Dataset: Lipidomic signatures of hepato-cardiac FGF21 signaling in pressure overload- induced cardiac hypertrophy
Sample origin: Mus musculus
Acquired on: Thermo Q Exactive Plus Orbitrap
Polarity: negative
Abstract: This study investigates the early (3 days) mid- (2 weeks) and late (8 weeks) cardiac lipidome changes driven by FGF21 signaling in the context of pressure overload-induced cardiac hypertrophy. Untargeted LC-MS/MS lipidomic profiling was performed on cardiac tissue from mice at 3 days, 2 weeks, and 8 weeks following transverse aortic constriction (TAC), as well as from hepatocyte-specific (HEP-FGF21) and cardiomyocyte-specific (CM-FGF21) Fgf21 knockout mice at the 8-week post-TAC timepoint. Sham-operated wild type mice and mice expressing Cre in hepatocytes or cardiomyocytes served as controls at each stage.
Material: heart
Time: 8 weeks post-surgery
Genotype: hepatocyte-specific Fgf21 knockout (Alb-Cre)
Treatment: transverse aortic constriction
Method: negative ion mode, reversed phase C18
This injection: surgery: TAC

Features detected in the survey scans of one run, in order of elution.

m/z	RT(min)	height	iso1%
230.9878	10.47	7.3e4	-
830.6486	10.49	1.4e5	-
744.6134	10.49	7.2e4	-
593.0439	10.49	6.2e4	-
160.8877	10.51	6.5e4	-
187.0966	10.51	6.1e4	-
743.5970	10.52	1.3e5	64
267.0064	10.54	5.9e4	-
421.0120	10.56	5.7e4	-
230.9882	10.57	6.2e4	-
802.5772	10.59	7.1e4	-
702.5455	10.60	9.4e4	43
543.0467	10.62	6.4e4	-
356.9994	10.62	6.0e4	-
171.8842	10.63	1.1e5	-
219.8748	10.63	6.7e4	-
217.8777	10.64	1.8e5	-
212.9974	10.64	8.3e4	-
349.8172	10.64	7.7e4	-
376.8362	10.64	7.6e4	-
190.8584	10.64	6.1e4	-
198.9035	10.65	3.4e5	-
182.9184	10.65	1.0e5	-
304.8661	10.65	7.1e4	-
955.5227	10.65	6.8e4	-
794.5721	10.65	5.9e4	-
818.5718	10.67	1.6e5	58
341.8847	10.67	6.2e4	-
247.8922	10.68	8.0e4	-
823.5832	10.68	6.5e4	-
423.0082	10.74	6.6e4	-
358.8485	10.74	5.7e4	-
205.0086	10.75	5.8e4	-
178.9767	10.75	5.8e4	-
367.0040	10.76	5.7e4	-
228.9051	10.79	7.1e4	-
235.9305	10.80	6.8e4	-
876.4761	10.83	5.8e4	-
289.0117	10.84	6.3e4	-
230.9876	10.84	5.8e4	-
826.4707	10.85	1.1e5	48
773.5906	10.86	8.8e4	-
875.4737	10.87	1.2e5	-
251.1401	10.87	6.0e4	-
756.5558	10.88	1.6e5	-
473.2829	10.88	1.3e5	-
387.0269	10.88	8.6e4	-
894.6246	10.88	5.8e4	-
221.1290	10.90	1.3e5	-
661.0319	10.90	6.2e4	-
835.6178	10.91	3.6e5	-
725.6426	10.91	1.3e5	-
746.6145	10.91	1.2e5	33
451.0393	10.91	6.6e4	-
385.0112	10.91	6.1e4	-
757.5589	10.92	8.7e4	-
543.0467	10.92	6.3e4	-
235.1449	10.93	6.3e4	-
981.5381	10.94	2.0e5	-
900.5962	10.94	8.5e4	-
772.5879	10.95	1.6e5	-
342.8556	10.95	1.1e5	-
315.0078	10.95	6.2e4	-
836.6206	10.95	6.1e4	-
385.0312	10.95	6.0e4	-
946.5859	10.96	1.6e5	59
850.5620	10.96	1.6e5	79
822.5807	10.96	9.9e4	-
341.8578	10.96	7.9e4	-
321.0182	10.96	6.6e4	-
363.0095	10.96	5.7e4	-
762.6011	10.97	2.4e5	-
980.5397	10.97	1.1e5	-
253.1194	10.97	5.9e4	-
403.0216	10.99	6.1e4	-
565.0489	10.99	6.0e4	-
779.5802	11.00	3.0e5	35
849.5986	11.00	2.0e5	51
982.5399	11.00	1.1e5	47
252.9905	11.00	6.6e4	-
746.6154	11.01	9.6e4	-
383.0156	11.01	8.0e4	-
230.9881	11.01	6.9e4	-
163.8885	11.03	6.6e4	-
879.5963	11.06	5.7e4	-
289.0118	11.09	5.7e4	-
627.5323	11.12	1.6e5	45
768.5561	11.12	1.1e5	-
724.5203	11.12	8.6e4	-
501.0366	11.12	5.8e4	-
791.5440	11.13	5.9e4	-
850.5615	11.14	1.9e5	52
769.5596	11.16	6.0e4	-
854.5926	11.16	5.8e4	-
178.8577	11.17	1.3e5	-
882.6246	11.22	1.8e5	-
883.6279	11.26	1.1e5	-
1249.8164	11.26	6.2e4	56
551.0336	11.31	7.7e4	-
625.0502	11.31	5.8e4	-
